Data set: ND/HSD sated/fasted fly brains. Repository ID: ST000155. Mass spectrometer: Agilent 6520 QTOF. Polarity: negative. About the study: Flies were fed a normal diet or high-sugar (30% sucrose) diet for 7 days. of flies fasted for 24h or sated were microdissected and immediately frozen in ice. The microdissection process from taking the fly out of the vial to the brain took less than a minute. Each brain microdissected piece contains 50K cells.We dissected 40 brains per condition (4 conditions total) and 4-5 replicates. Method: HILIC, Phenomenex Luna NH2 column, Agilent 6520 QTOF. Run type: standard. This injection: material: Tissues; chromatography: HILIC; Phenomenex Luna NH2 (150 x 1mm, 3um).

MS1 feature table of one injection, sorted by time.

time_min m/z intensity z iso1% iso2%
10.72 339.035 6.7e2 - - -
10.72 134.972 5.4e2 - - -
10.73 284.269 5.1e2 - - -
10.75 121.029 1.4e3 - - -
10.80 442.867 5.3e2 - - -
10.82 1034.990 8.1e2 - - -
10.82 271.082 5.4e2 - - -
10.82 152.932 5.3e2 - - -
10.83 156.950 9.7e2 - - -
10.83 339.034 7.7e2 - - -
10.87 352.855 9.4e2 - - -
10.90 138.939 5.4e2 - - -
10.90 212.911 5.4e2 - - -
10.92 274.880 6.1e2 - - -
10.93 983.989 8.6e2 - - -
10.93 285.042 6.6e2 - - -
10.93 231.086 5.6e2 - - -
10.93 354.857 5.5e2 - - -
10.95 194.934 7.5e2 - - -
10.95 186.974 6.5e2 - - -
10.95 150.939 5.8e2 - - -
10.97 354.851 5.6e2 - - -
10.97 245.042 5.5e2 - - -
11.00 256.236 5.9e2 - - -
11.03 156.986 6.5e2 - - -
11.05 208.072 1.1e3 - - -
11.05 199.172 7.2e2 - - -
11.05 174.058 5.2e2 - - -
11.07 176.983 9.4e2 - - -
11.07 270.888 9.4e2 - - -
11.08 352.857 9.3e2 - - -
11.08 122.970 6.3e2 - - -
11.10 209.066 5.7e2 - - -
11.12 1031.971 6.1e2 - - -
11.12 217.075 5.2e2 - - -
11.13 249.028 1.1e3 - - -
11.13 212.913 5.4e2 - - -
11.17 138.939 9.2e2 - - -
11.17 112.983 5.4e2 - - -
11.20 120.038 1.1e3 - - -
11.20 807.994 6.9e2 - - -
11.20 706.996 6.2e2 - - -
11.22 214.915 8.8e2 - - -
11.22 261.057 5.4e2 - - -
11.23 253.022 5.6e2 - - -
11.23 346.877 5.4e2 - - -
11.25 794.012 6.3e2 - - -
11.25 274.881 5.8e2 - - -
11.28 274.052 5.6e2 - - -
11.30 192.954 6.9e2 - - -
11.30 293.892 5.1e2 - - -
11.30 152.934 5.1e2 - - -
11.33 272.885 5.2e2 - - -
11.35 134.973 6.4e2 - - -
11.35 119.976 5.7e2 - - -
11.37 209.070 6.8e2 - - -
11.38 114.926 8.6e2 - - -
11.38 258.921 6.5e2 - - -
11.38 217.073 5.4e2 - - -
11.40 173.076 5.7e2 - - -
11.40 908.049 5.1e2 - - -
11.42 339.034 8.8e2 - - -
11.42 209.932 6.1e2 - - -
11.43 150.941 6.2e2 - - -
11.43 196.905 5.1e2 - - -
11.45 253.018 8.1e2 - - -
11.45 293.889 7.7e2 - - -
11.45 327.019 7.4e2 - - -
11.45 294.891 6.9e2 - - -
11.45 268.900 5.9e2 - - -
11.45 248.039 5.7e2 - - -
11.45 112.985 5.2e2 - - -
11.47 285.099 1.3e3 - - -
11.47 138.940 7.9e2 - - -
11.47 261.056 5.8e2 - - -
11.48 283.264 1.3e3 - - -
11.48 214.913 9.2e2 - - -
11.48 177.040 8.0e2 - - -
11.48 285.049 5.9e2 - - -
11.50 366.885 9.4e2 - - -
11.50 192.901 9.1e2 - - -
11.50 199.172 8.1e2 - - -
11.52 121.030 7.2e2 - - -
11.52 61.989 5.7e2 - - -
11.53 208.071 1.1e3 - - -
11.53 192.954 5.1e2 - - -
11.57 235.179 7.4e2 - - -
11.58 156.947 1.3e3 - - -
11.58 327.013 7.7e2 - - -
11.58 199.169 6.5e2 - - -
11.60 196.902 5.6e2 - - -
11.62 233.044 7.1e2 - - -
11.63 285.045 6.8e2 - - -
11.67 186.974 5.1e2 - - -
11.70 285.100 9.9e2 - - -
11.70 227.200 5.1e2 - - -
11.72 254.959 6.9e2 - - -
11.73 339.036 5.8e2 - - -
11.77 958.967 6.6e2 - - -
11.78 249.034 9.8e2 - - -
11.80 983.997 8.1e2 - - -
11.80 121.030 6.6e2 - - -
11.80 293.892 6.6e2 - - -
11.82 230.918 7.1e2 - - -
11.83 285.097 1.2e3 - - -
11.83 152.936 6.9e2 - - -
11.83 176.930 5.6e2 - - -
11.88 156.988 7.0e2 - - -
11.88 339.033 5.1e2 - - -
11.90 230.915 5.7e2 - - -
11.92 177.036 6.0e2 - - -
12.00 193.053 9.3e2 - - -
12.00 254.905 8.2e2 - - -
12.02 350.863 6.4e2 - - -
12.03 310.892 7.5e2 - - -
12.13 181.003 5.6e2 - - -
12.15 247.049 1.1e3 - - -
12.15 180.944 7.8e2 - - -
12.15 262.877 5.1e2 - - -
12.17 177.984 5.6e2 - - -
12.17 222.930 5.0e2 - - -
12.20 238.903 7.9e2 - - -
12.22 230.922 8.4e2 - - -
12.22 124.961 5.9e2 - - -
12.23 246.897 8.2e2 - - -
12.23 161.010 5.4e2 - - -
12.25 214.928 6.4e2 - - -
12.27 112.985 5.6e2 - - -
12.28 276.944 7.8e2 - - -
12.28 208.932 5.8e2 - - -
12.30 125.043 6.1e2 - - -
12.32 310.888 1.2e3 - - -
12.33 198.966 1.3e3 - - -
12.33 152.939 7.2e2 - - -
12.40 124.962 1.0e3 - - -
12.40 247.041 9.7e2 - - -
12.40 216.921 6.6e2 - - -
12.40 258.987 6.2e2 - - -
12.42 204.968 1.0e3 - - -
12.42 177.986 6.0e2 - - -
12.43 285.100 1.1e3 - - -
12.45 246.980 1.2e3 - - -
12.45 222.925 7.9e2 - - -
12.45 253.019 6.8e2 - - -
12.45 262.948 6.3e2 - - -
12.45 238.901 6.2e2 - - -
12.45 115.074 5.9e2 - - -
12.45 210.923 5.1e2 - - -
12.47 244.905 9.8e2 - - -
12.48 246.899 1.1e3 - - -
12.48 180.940 8.5e2 - - -
12.48 235.181 6.9e2 - - -
12.48 137.034 6.3e2 - - -
12.50 152.936 1.1e3 - - -
12.50 230.923 9.5e2 - - -
12.50 162.962 6.8e2 - - -
12.50 99.007 6.8e2 - - -
12.50 112.984 5.5e2 - - -
12.52 143.107 1.2e3 - - -
12.52 181.006 1.0e3 - - -
12.52 400.864 7.6e2 - - -
12.52 336.901 5.8e2 - - -
12.53 247.045 1.4e3 - - -
12.53 334.894 9.5e2 - - -
12.53 350.867 9.2e2 - - -
12.53 129.091 6.1e2 - - -
12.53 386.821 5.9e2 - - -
12.53 141.124 5.1e2 - - -
12.55 176.928 1.3e3 - - -
12.55 142.020 9.2e2 - - -
12.55 164.966 8.5e2 - - -
12.55 249.033 7.0e2 - - -
12.55 807.992 6.9e2 - - -
12.55 258.924 5.1e2 - - -
12.57 233.046 1.1e3 - - -
12.57 352.860 1.1e3 - - -
12.57 288.908 7.9e2 - - -
12.57 216.925 6.1e2 - - -
12.57 150.937 5.4e2 - - -
12.58 174.952 1.3e3 - - -
12.58 276.941 8.4e2 - - -
12.58 238.898 6.7e2 - - -
12.58 198.908 6.5e2 - - -
12.60 140.939 6.6e2 - - -
12.60 325.018 5.6e2 - - -
12.60 314.923 5.5e2 - - -
12.60 459.066 5.4e2 - - -
12.62 270.936 1.0e3 - - -
12.62 192.070 5.7e2 - - -
12.62 339.034 5.2e2 - - -
12.63 1062.019 7.0e2 - - -
12.63 227.202 6.6e2 - - -
12.63 258.984 5.6e2 - - -
12.65 216.921 8.2e2 - - -
12.65 138.017 6.3e2 - - -
12.67 128.034 1.1e3 - - -
12.67 246.897 7.9e2 - - -
12.68 354.855 6.5e2 - - -
12.68 238.901 6.2e2 - - -
12.68 183.003 5.2e2 - - -
